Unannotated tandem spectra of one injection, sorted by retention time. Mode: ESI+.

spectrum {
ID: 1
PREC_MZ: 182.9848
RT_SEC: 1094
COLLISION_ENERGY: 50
Peak m/z     Relative
=========================
52.077       100
58.017       88
76.616       90
140.478      77
}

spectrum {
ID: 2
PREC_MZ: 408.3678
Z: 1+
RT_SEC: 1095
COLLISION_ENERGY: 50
Peak m/z     Relative
=========================
53.968       100
67.159       93
78.465       89
85.645       99
135.591      88
187.945      89
}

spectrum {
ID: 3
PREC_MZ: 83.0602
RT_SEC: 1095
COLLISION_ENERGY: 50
Peak m/z     Relative
=========================
42.034       100
83.060       15
}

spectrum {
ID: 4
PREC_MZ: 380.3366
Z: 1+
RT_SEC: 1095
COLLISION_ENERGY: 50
Peak m/z     Relative
=========================
65.123       100
65.796       89
150.014      91
152.185      95
}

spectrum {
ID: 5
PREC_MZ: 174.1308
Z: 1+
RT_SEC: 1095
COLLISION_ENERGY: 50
Peak m/z     Relative
=========================
53.973       64
78.044       58
105.088      71
133.063      100
}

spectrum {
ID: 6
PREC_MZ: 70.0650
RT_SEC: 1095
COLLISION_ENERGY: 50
Peak m/z     Relative
=========================
61.319       15
70.065       100
}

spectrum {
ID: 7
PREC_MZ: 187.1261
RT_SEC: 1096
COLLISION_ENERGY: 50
Peak m/z     Relative
=========================
100.957      24
118.968      44
119.975      100
141.984      31
142.991      33
145.834      22
}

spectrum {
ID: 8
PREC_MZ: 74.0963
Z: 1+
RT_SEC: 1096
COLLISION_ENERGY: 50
Peak m/z     Relative
=========================
46.065       11
74.096       100
}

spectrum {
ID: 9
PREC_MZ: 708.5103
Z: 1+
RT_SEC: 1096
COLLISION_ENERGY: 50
Peak m/z     Relative
=========================
251.046      14
327.077      89
383.140      69
439.203      66
495.266      100
507.933      10
551.326      85
607.390      34
687.370      10
}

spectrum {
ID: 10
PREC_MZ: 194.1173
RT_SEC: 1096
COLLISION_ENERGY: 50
Peak m/z     Relative
=========================
58.065       25
62.032       22
107.049      36
135.044      100
194.117      73
}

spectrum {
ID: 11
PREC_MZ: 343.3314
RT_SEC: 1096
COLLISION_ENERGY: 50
Peak m/z     Relative
=========================
70.669       100
97.520       92
190.311      98
217.095      98
}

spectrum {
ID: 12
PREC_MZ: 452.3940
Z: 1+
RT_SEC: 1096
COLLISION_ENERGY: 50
Peak m/z     Relative
=========================
97.940       91
103.069      85
138.895      85
171.026      100
224.138      91
231.887      94
424.196      89
}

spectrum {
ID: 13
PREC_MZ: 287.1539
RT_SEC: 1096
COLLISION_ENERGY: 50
Peak m/z     Relative
=========================
66.069       37
79.054       41
97.005       44
177.068      100
180.080      57
268.785      39
282.351      45
}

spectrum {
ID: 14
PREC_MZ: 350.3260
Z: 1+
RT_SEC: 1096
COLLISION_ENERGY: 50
Peak m/z     Relative
=========================
71.286       93
72.320       100
86.644       86
217.675      89
258.506      91
}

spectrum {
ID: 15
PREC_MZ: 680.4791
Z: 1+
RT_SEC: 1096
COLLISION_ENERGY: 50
Peak m/z     Relative
=========================
73.794       70
110.357      100
111.860      74
117.524      82
212.552      88
226.624      72
630.919      87
}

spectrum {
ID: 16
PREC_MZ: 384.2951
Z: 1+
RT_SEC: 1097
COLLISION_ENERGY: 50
Peak m/z     Relative
=========================
67.645       100
71.820       89
245.727      94
259.808      91
309.942      94
}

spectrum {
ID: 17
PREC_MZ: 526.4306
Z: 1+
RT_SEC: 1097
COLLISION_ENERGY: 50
Peak m/z     Relative
=========================
69.059       83
89.060       95
133.088      100
236.762      81
}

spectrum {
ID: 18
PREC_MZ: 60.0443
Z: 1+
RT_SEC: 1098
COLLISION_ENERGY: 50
Peak m/z     Relative
=========================
42.034       1
43.018       37
60.044       100
}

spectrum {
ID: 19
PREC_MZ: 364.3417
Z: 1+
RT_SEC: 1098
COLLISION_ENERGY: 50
Peak m/z     Relative
=========================
73.315       81
191.612      88
194.127      87
289.975      100
}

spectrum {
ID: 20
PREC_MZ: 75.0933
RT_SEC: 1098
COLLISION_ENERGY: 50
Peak m/z     Relative
=========================
46.065       93
50.221       92
50.784       93
59.885       100
}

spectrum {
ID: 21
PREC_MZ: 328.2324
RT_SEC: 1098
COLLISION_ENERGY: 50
Peak m/z     Relative
=========================
91.678       95
231.611      100
235.804      95
}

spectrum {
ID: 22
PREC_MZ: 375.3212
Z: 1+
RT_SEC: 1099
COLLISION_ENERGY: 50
Peak m/z     Relative
=========================
50.344       90
81.562       100
181.462      90
260.725      96
}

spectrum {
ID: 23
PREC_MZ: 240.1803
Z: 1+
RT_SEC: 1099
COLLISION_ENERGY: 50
Peak m/z     Relative
=========================
68.163       84
79.294       84
91.315       100
127.800      88
129.997      72
}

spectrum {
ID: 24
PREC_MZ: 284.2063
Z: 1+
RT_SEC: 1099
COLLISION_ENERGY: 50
Peak m/z     Relative
=========================
59.031       99
141.952      100
152.829      96
}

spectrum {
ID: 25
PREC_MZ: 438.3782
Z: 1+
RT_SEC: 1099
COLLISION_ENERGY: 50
Peak m/z     Relative
=========================
86.370       85
89.035       76
95.935       86
109.704      79
114.815      94
172.736      87
191.743      100
275.863      86
}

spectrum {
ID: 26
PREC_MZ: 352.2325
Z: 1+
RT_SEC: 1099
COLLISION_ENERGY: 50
Peak m/z     Relative
=========================
51.423       77
60.574       90
83.388       100
132.209      84
335.385      89
}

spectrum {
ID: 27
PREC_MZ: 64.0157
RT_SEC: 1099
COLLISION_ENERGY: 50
Peak m/z     Relative
=========================
42.531       77
43.493       97
44.095       80
45.017       88
45.033       81
45.083       81
45.414       89
46.297       77
46.309       77
46.333       89
47.481       83
47.498       92
47.555       79
50.058       72
55.056       100
57.701       78
58.387       88
58.993       77
60.990       74
61.419       79
62.238       80
}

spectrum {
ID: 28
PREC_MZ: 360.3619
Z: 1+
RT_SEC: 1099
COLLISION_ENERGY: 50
Peak m/z     Relative
=========================
58.065       43
63.022       44
91.054       100
238.143      38
}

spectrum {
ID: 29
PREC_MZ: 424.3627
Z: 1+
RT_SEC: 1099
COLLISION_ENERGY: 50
Peak m/z     Relative
=========================
89.060       100
98.912       61
243.099      70
382.654      73
}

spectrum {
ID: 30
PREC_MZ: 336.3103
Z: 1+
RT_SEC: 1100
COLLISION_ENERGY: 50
Peak m/z     Relative
=========================
51.753       86
52.396       81
253.433      85
306.337      100
}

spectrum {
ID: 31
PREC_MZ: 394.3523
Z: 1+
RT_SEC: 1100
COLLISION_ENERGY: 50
Peak m/z     Relative
=========================
53.965       77
107.086      80
140.963      100
276.292      75
314.183      91
}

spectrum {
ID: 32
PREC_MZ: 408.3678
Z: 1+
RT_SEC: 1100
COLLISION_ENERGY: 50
Peak m/z     Relative
=========================
52.138       100
118.709      98
291.488      93
}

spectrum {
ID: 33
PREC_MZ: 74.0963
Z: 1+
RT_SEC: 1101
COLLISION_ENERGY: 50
Peak m/z     Relative
=========================
46.065       10
74.096       100
}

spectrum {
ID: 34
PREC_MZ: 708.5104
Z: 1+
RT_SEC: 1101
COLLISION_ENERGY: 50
Peak m/z     Relative
=========================
94.104       11
251.047      16
327.078      100
346.918      10
375.809      11
383.139      65
439.202      53
495.264      75
551.327      63
607.389      33
}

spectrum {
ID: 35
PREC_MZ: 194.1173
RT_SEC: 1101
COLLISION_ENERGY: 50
Peak m/z     Relative
=========================
51.768       24
89.288       25
98.466       24
135.044      100
143.191      29
194.118      78
}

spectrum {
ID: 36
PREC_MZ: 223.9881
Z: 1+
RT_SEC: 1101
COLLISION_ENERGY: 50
Peak m/z     Relative
=========================
64.154       82
78.992       74
87.231       100
167.165      75
168.095      84
175.761      86
}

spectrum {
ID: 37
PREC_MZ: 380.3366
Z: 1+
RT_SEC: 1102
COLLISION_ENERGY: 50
Peak m/z     Relative
=========================
50.644       94
57.881       87
59.795       100
63.198       97
95.352       98
102.933      93
}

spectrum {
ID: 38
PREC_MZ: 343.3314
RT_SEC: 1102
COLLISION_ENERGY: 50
Peak m/z     Relative
=========================
94.963       73
208.151      79
290.321      82
300.699      100
}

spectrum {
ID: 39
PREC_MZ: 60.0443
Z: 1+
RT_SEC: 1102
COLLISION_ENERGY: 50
Peak m/z     Relative
=========================
42.034       1
43.018       35
60.044       100
}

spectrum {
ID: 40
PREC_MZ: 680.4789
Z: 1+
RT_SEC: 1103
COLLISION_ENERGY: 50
Peak m/z     Relative
=========================
101.100      80
248.064      100
480.047      91
624.829      94
}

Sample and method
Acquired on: Thermo Orbitrap Exploris 240
Run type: blank
Project: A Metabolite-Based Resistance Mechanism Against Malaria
